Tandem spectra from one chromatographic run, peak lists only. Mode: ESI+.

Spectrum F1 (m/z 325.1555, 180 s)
89.0547=15
175.0679=14
193.0831=10
195.0146=9
202.1077=13
207.0471=24
221.0546=15
225.0740=15
237.1042=9
249.0105=16
251.0849=12
256.8306=16
259.8813=13
268.9193=11
269.0094=12
273.9061=16
277.0941=15
277.2060=15
278.9769=14
279.9261=18
280.0926=12
286.0724=15
290.8990=13
294.9443=13
295.1292=20
296.9251=30
299.1082=16
299.8842=10
300.9245=10
303.1095=11
306.8999=15
307.1588=12
309.2070=12
313.0888=16
314.9556=12
325.1570=100

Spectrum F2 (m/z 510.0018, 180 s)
167.9427=7
181.0482=10
247.9347=13
251.1161=11
260.1118=7
301.9843=7
352.9665=8
353.0824=7
367.1222=7
431.9395=12
433.9460=7
434.7759=7
451.4818=13
454.8032=10
454.9334=7
457.8268=11
467.8113=7
471.0648=10
476.1630=7
478.1502=8
481.8096=8
484.0330=8
489.0645=7
489.8093=7
490.9918=8
494.2578=8
498.4945=40
498.6071=7
498.9873=12
499.8101=7
503.5484=7
504.5258=8
505.7421=9
506.8482=10
507.4975=100
507.9986=22

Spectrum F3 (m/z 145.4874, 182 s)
102.9688=37
103.9715=42
106.9647=37
110.0134=25
115.9665=42
117.0414=55
124.9780=32
126.0432=46
126.9672=6
128.0225=8
133.9788=100
142.9833=89

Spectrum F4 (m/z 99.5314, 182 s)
78.9992=19
79.0193=56
80.9924=10
87.0023=33
88.0226=100
88.0959=4
89.0240=3
97.0289=81
97.9927=7

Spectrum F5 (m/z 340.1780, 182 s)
123.1165=4
133.0881=4
145.0627=4
170.9579=4
179.0861=3
182.1256=4
221.9243=5
222.9011=6
223.0973=5
232.9266=4
238.8717=4
240.0804=6
243.0329=4
250.9346=4
269.9050=5
274.8908=7
283.8709=5
286.0195=5
294.8973=6
303.8701=4
311.1169=6
312.1940=4
315.0593=4
321.0193=4
327.4070=6
330.0132=4
330.3819=4
330.8892=4
337.6637=5
338.1780=9
340.1793=100

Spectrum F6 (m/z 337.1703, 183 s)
89.0619=14
103.0398=7
103.0796=8
133.0868=20
138.0518=10
144.0750=7
148.0687=5
151.0738=7
166.0918=7
173.0804=6
177.1099=25
181.0463=6
183.0740=6
210.1154=7
218.1007=8
220.8837=5
222.9199=6
225.0811=8
233.0695=10
240.1806=8
248.0808=7
251.0788=5
254.8773=11
256.8907=5
258.8955=12
267.0899=5
276.1584=9
279.8901=8
293.1278=5
300.8958=6
313.0721=7
315.1100=8
315.1526=7
328.9164=7
329.8832=6
337.1695=100

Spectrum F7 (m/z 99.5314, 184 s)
79.0175=14
80.9905=10
88.0231=100
96.0048=17
97.0307=46

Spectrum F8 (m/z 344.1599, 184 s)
87.0421=27
103.0407=31
103.0721=17
168.0566=31
177.0085=12
191.0798=16
203.0741=27
207.0981=19
232.8532=28
235.1097=18
249.0605=10
249.0936=15
251.0784=17
257.1044=16
278.0932=11
287.1517=22
293.8985=14
296.0990=29
303.0479=15
303.3734=15
308.1047=14
310.1172=10
312.9103=24
323.3884=16
324.9266=16
338.8800=23
344.1599=100

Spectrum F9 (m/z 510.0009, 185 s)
95.0092=19
169.9789=8
194.0453=9
231.8942=10
243.1380=9
248.9121=10
258.9568=10
262.8512=13
277.9330=8
320.9069=10
325.8487=11
334.3358=9
340.9135=10
358.9538=9
398.8636=10
413.8965=11
424.9694=12
426.8445=9
428.8383=8
449.2401=10
449.8493=10
451.4896=8
453.9593=13
454.9323=14
475.8232=14
487.2308=10
490.3186=9
498.5050=25
498.9828=22
500.1475=8
507.2542=24
507.5009=100
507.9878=25
508.0256=12
508.2592=23
509.9935=10

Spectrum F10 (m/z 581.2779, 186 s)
163.0824=5
171.0622=5
180.0764=6
227.0586=7
263.0762=7
289.0624=6
309.9496=7
310.9105=6
312.2995=5
314.8446=5
333.8560=7
364.3452=7
370.1934=5
376.8721=8
382.8422=7
399.8706=6
407.8501=9
410.2289=5
410.8634=6
426.9926=6
428.8508=9
457.1146=5
461.4631=9
473.8312=5
475.8039=8
495.2283=5
510.7998=10
516.7653=5
521.1000=6
521.2531=8
523.2684=21
525.2769=5
565.2953=5
569.3145=5
579.2525=5
581.2762=100

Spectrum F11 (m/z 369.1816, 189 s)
89.0613=40
117.0925=15
131.0731=19
133.0820=31
155.1015=26
158.0109=13
175.0808=26
177.1110=60
184.9427=15
196.9534=15
202.1046=17
202.9492=15
215.0935=18
221.1325=14
221.1463=22
221.2135=18
222.1428=15
222.9724=19
226.8985=25
227.1391=17
233.0655=36
253.0988=13
272.9222=34
289.9320=25
291.1501=18
320.8806=39
321.8941=22
326.9171=19
328.3776=22
329.8984=41
334.9766=23
342.1339=18
345.1440=35
355.2273=14
362.2205=24
369.1764=100

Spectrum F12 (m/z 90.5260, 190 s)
79.0177=21
80.0183=21
88.0234=100

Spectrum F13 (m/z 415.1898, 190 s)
151.1143=15
189.0412=20
207.0514=22
233.0630=29
233.8493=15
234.8762=19
245.8705=14
251.0821=37
256.8818=18
259.0824=21
277.0983=27
284.8589=26
305.8389=20
314.8494=26
318.8620=13
321.1306=14
324.8476=13
328.0948=17
337.2274=13
348.1511=13
350.8731=14
364.1823=14
368.8867=30
369.8756=17
371.1753=13
378.8691=23
380.8458=14
385.1969=22
386.8982=19
392.1874=100
392.6854=15
393.1911=22
395.8403=20
396.8843=20
398.8874=18
402.9566=16

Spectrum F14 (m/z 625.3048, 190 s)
227.8984=4
268.0775=5
271.2408=4
284.0710=4
288.9211=3
312.9157=3
332.4011=7
342.8157=6
349.0607=4
370.8121=3
385.1372=4
412.7959=6
443.6940=5
450.8139=4
456.0700=5
459.3273=4
462.4973=4
463.7995=5
475.7979=5
478.0081=5
503.2780=3
511.7991=5
525.8516=5
533.0708=6
535.2852=4
539.2779=6
567.2938=28
567.3717=3
568.3054=7
569.3063=3
574.6839=3
583.4147=5
583.7247=5
584.2488=6
622.0422=7
625.3007=100

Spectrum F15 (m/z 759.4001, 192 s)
184.1605=2
359.0387=1
446.8509=1
474.2422=3
490.2902=1
492.2697=2
500.7794=3
509.2850=2
517.7768=2
523.3470=1
539.2799=2
573.8052=3
579.7572=3
583.2883=2
588.7970=3
594.0296=1
599.7266=1
606.7393=2
624.7260=2
637.2296=2
641.7004=2
643.3640=2
649.2115=2
659.4022=3
665.7048=2
677.9871=2
679.6625=3
699.4084=2
701.3902=23
702.3950=4
705.7175=2
711.3089=2
713.9578=1
714.9814=2
756.0020=2
759.3965=100

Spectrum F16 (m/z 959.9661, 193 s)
190.1239=5
218.7676=1
230.8342=1
276.3434=1
289.0178=1
312.9257=5
336.9088=4
368.0878=6
469.9099=4
472.9289=4
477.0706=2
492.2308=5
501.3368=1
504.1967=7
504.4434=1
514.2263=1
520.7676=4
552.6981=4
598.1606=3
626.7397=5
657.0814=1
659.4133=4
677.9648=4
699.3503=7
701.1171=1
746.7341=4
780.2872=8
815.6653=4
848.6322=5
882.6309=5
936.7164=1
957.9923=11
959.9640=100

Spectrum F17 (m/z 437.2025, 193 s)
145.0142=7
159.0495=5
189.0464=11
189.0666=4
190.0237=4
199.0905=4
207.0547=24
225.0644=4
226.8968=4
233.0710=34
251.0829=30
253.0788=4
259.0829=8
277.0962=12
295.1011=7
303.1151=8
321.1188=5
326.1578=4
331.8862=4
348.1573=4
354.8374=6
362.2097=5
374.8312=4
377.6947=4
381.0525=4
392.1851=9
403.2150=11
403.7070=4
414.2006=100
414.7034=38
415.0670=4
415.1603=4
415.2120=6
416.1938=6
426.8521=4
435.2206=5

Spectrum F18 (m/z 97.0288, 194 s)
78.9982=92
79.0163=100

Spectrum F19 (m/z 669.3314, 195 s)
183.1152=10
191.0660=7
278.8874=9
287.1994=10
316.9149=14
329.1446=7
343.1973=8
347.0862=11
382.1772=5
391.0853=6
446.8633=16
450.8873=10
453.7814=12
459.7669=17
482.7186=9
486.9546=12
525.0814=5
547.7228=8
547.7798=10
553.7834=13
557.9692=9
566.2745=8
583.2794=7
588.8081=17
600.2681=14
611.3339=24
614.3210=9
618.9308=12
626.7220=9
636.7563=8
643.7526=9
651.3267=7
658.3330=6
666.4512=15
667.2880=7
669.3306=100

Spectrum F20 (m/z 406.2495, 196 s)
80.0572=3
89.0602=44
91.0652=3
102.0663=7
103.0298=3
103.0804=3
107.0721=4
131.0688=4
133.0862=100
134.0881=6
146.0943=3
164.1045=6
177.1128=58
195.1283=5
199.1237=9
208.1256=3
221.1390=10
232.9304=8
239.1445=5
243.1508=5
281.8930=4
283.1727=9
309.1898=5
327.2003=6
333.1969=3
336.8840=4
344.8247=3
350.8721=8
352.8748=6
368.8774=5
379.8641=4
384.9840=4
386.1820=3
386.8926=4
388.8870=15
390.3662=4

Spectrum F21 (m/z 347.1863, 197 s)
148.1095=7
170.9938=8
171.0948=8
177.1124=7
187.0242=7
211.0852=8
216.1247=7
221.9211=9
231.8967=9
233.0710=7
239.1918=9
240.1167=11
241.9027=7
243.8680=9
245.8741=8
254.8706=6
289.9030=11
291.8598=9
292.0822=8
295.8661=8
297.1213=8
304.8743=6
306.8664=6
306.9005=6
307.1253=9
327.9464=9
331.2164=9
331.8906=7
331.9135=9
332.8490=8
336.8372=8
337.3910=6
341.1748=7
345.1776=15
345.6707=6
347.1863=100

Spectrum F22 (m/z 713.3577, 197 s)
117.0919=2
147.0939=2
202.1267=2
270.9647=3
343.9666=3
383.9071=4
389.1874=3
419.3058=4
436.2728=3
447.2644=2
463.8381=3
466.1139=3
467.3184=4
473.7665=2
478.2205=2
478.8221=4
517.4050=3
517.7827=3
521.2333=2
533.2686=3
603.7656=2
606.9563=3
617.1285=2
618.7458=3
627.3508=3
627.8781=3
628.3540=3
655.3474=18
656.3387=4
656.3736=3
658.3531=2
668.3842=3
673.2018=3
685.4014=4
710.6984=3
713.3583=100

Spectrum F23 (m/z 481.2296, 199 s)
174.0737=4
181.0395=2
189.0425=7
207.0535=14
233.0718=17
251.0806=19
252.0788=2
262.1238=3
277.0946=15
278.0989=3
303.1134=4
321.1240=4
326.1448=4
331.1805=2
348.1604=3
365.1555=2
370.1760=7
392.6851=4
410.8483=3
414.2021=10
415.2013=3
428.8539=5
436.2134=16
436.7188=3
437.2138=5
446.8599=4
447.2334=14
447.7433=6
448.2439=6
450.2455=7
458.2257=100
458.7288=45
459.2304=14
459.7277=4
460.2204=3
463.2540=3

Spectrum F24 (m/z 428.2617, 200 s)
89.0556=18
102.0711=21
124.0820=15
131.0727=25
133.0856=100
159.1189=14
164.1003=25
177.0835=20
177.1131=95
182.0823=20
194.8932=15
221.1429=23
236.8673=13
239.1457=31
263.8764=22
265.1639=13
284.8754=14
297.2032=12
308.1253=21
309.1044=13
313.0622=13
322.8818=16
325.1061=13
327.8812=13
336.3761=14
338.8881=20
345.8962=13
353.2210=24
358.8715=14
358.9035=12
362.8620=16
369.6823=20
379.8318=19
384.8586=14
407.2980=15
408.1843=16

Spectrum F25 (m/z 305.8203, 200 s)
168.1399=11
177.0519=19
185.1321=13
190.9926=12
194.9246=15
217.9022=12
233.0684=13
240.1124=12
241.9299=9
249.9061=18
250.9122=11
250.9468=15
251.0777=19
251.9080=13
252.0970=13
254.1117=25
263.0907=11
263.9119=18
269.9232=7
276.9426=8
277.1013=15
280.1270=4
280.1613=11
281.0558=8
287.9456=11
289.2765=12
292.3025=3
302.9886=17
303.8783=6
304.1511=15
305.8210=100

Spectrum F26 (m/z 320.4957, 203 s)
89.0653=41
125.0952=39
139.0556=41
159.0486=50
163.0248=30
182.0833=30
194.9148=44
196.9105=35
207.0744=33
216.9194=40
218.1004=78
224.9342=31
232.8727=39
232.9337=76
233.0715=100
237.7612=30
240.1133=39
245.8768=43
247.0180=31
254.1073=55
260.9123=42
262.1217=34
267.9074=48
268.9067=31
277.0939=80
279.9264=29
282.9017=41
290.9075=34
300.9167=44
303.1117=47
311.9489=35

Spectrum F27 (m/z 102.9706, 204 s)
79.5182=24
81.5200=21
83.5375=11
84.9598=100
85.1617=3
88.0223=10
90.5279=18
102.9714=16

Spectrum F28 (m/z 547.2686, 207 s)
189.0433=4
207.0539=9
218.1028=5
233.0706=19
251.0784=16
277.0961=22
295.1044=4
303.1117=8
321.1186=9
322.1241=4
326.1731=7
349.1341=4
365.1464=6
370.1757=4
385.1636=4
392.1800=6
392.6824=4
414.7043=4
436.7173=5
458.2159=7
458.7339=4
471.7272=4
480.2468=6
480.7321=5
486.5004=4
502.2524=13
502.7522=4
513.2736=24
513.7747=9
516.2828=14
522.3237=4
524.2645=100
524.7640=63
525.2719=24
525.7682=5
547.2723=5

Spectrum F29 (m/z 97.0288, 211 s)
79.9079=100

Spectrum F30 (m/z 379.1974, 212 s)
87.0462=4
89.0575=4
133.0825=6
134.1624=4
135.0942=4
161.0717=4
170.1588=5
174.0698=7
177.1120=10
183.0744=4
189.0466=4
194.9120=4
196.0836=4
207.0539=5
218.1004=7
221.0727=4
221.9212=4
233.0690=16
233.7897=4
240.1105=5
251.0820=5
277.0998=9
293.1451=4
303.1070=4
306.1505=4
349.1296=5
359.2025=4
379.1969=100

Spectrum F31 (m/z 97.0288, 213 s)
78.9950=100
86.0061=37
87.0090=54
90.8965=7

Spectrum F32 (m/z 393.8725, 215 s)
80.0541=8
89.0601=79
90.0651=13
95.0982=8
113.0570=15
124.0846=6
131.0569=8
133.0866=100
134.0856=7
144.0744=8
164.1005=14
174.1126=8
177.1116=42
210.1158=7
222.0219=6
233.0683=8
239.1456=6
243.1542=8
275.8687=9
282.0475=7
283.1245=6
305.8904=6
309.1928=7
323.8347=9
327.1961=8
332.8489=9
335.8526=6
349.1834=14
351.8744=10
355.8883=7
371.3643=8
393.8765=17

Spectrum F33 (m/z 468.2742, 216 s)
89.0572=22
103.0766=80
133.0880=100
144.0746=20
166.0891=28
173.1074=20
207.0635=23
221.1400=23
261.1256=21
271.0796=23
277.1292=22
285.0132=22
303.8585=23
309.1654=21
311.9174=23
338.8994=24
354.6527=28
361.8784=23
366.8602=27
375.8210=28
377.8897=21
392.9103=20
393.8133=28
397.2544=28
400.1041=35
428.8492=39
429.8534=27
437.1773=28
438.5237=28
446.8725=30
447.1739=22
448.8708=28
452.5092=22
457.2389=25
459.6845=28
464.7642=22

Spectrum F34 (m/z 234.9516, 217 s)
119.0013=8
182.9441=15
185.9522=10
198.9345=22
199.9167=4
207.0476=11
208.2188=5
208.8886=7
209.1245=2
211.9817=8
216.9403=35
216.9729=9
217.0784=9
217.9715=3
231.0571=9
234.9498=100

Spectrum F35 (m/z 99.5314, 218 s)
97.0071=100
99.5326=100

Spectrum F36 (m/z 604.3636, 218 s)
89.0598=23
117.0896=9
124.0807=5
133.0869=100
134.0848=7
139.0809=4
155.0983=9
175.0952=9
177.1119=40
178.1142=7
187.1193=5
199.1235=6
214.0460=4
219.1258=9
221.1382=25
222.1552=4
248.8748=5
265.1684=8
266.1770=5
283.1764=16
305.3751=4
326.1892=4
327.1992=9
375.1164=4
389.3894=4
444.2876=4
447.3043=4
452.1297=5
456.8167=5
492.1162=6
497.8125=4
527.9332=4
541.1894=4
547.3251=4
573.3452=5
602.8605=7

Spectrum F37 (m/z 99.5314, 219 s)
79.0161=100
82.0150=44

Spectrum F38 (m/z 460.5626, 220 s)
138.0324=7
181.0559=7
189.0418=16
207.0530=22
233.0682=45
251.0784=21
262.1213=11
277.0920=30
335.3325=7
342.9038=10
387.7873=7
392.6858=7
416.2146=11
419.2426=8
420.2307=7
423.2219=7
437.9044=16
438.2338=23
439.8965=12
443.2252=28
443.8904=20
445.2240=100
445.8943=14
458.2360=9

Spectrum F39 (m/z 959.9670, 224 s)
166.0711=9
199.1433=4
205.0138=9
279.1999=2
340.1128=6
451.5031=7
469.9211=8
471.1008=5
473.2082=1
529.5953=1
551.3379=1
566.9412=10
580.7243=1
581.0001=2
672.3912=4
695.9509=4
727.1969=4
728.6645=5
733.3875=3
743.8675=6
774.6512=14
776.6292=5
785.7018=3
786.1449=5
788.9693=7
810.7085=8
823.0901=9
833.1922=7
848.5913=4
876.1235=5
894.6985=4
923.0120=4
942.8774=2
945.3350=3
957.9866=7
959.9730=100

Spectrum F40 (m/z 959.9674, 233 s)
95.0075=4
287.9885=5
338.0483=5
374.0709=5
429.1337=3
434.0866=4
438.9708=3
497.8231=7
519.1987=4
567.2916=6
619.0090=4
626.2093=3
629.2253=6
638.1401=3
642.6776=5
677.9610=4
688.2147=6
697.2202=4
759.1216=5
783.6198=4
796.9553=6
804.3458=4
806.1940=4
808.7834=3
848.7952=5
855.6468=4
858.2258=4
861.3505=4
894.1334=4
902.0117=3
907.0107=5
907.6207=4
921.6096=3
922.2898=3
957.9839=5
959.9645=100

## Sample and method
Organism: Homo sapiens
Instrument: maXis
Sample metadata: method: C18 reverse phase, ESI positive, maXis; extract: ethanol-water 1:1; clinical group: healthy; material: facial skin swab
Study: Shiseido skin samples
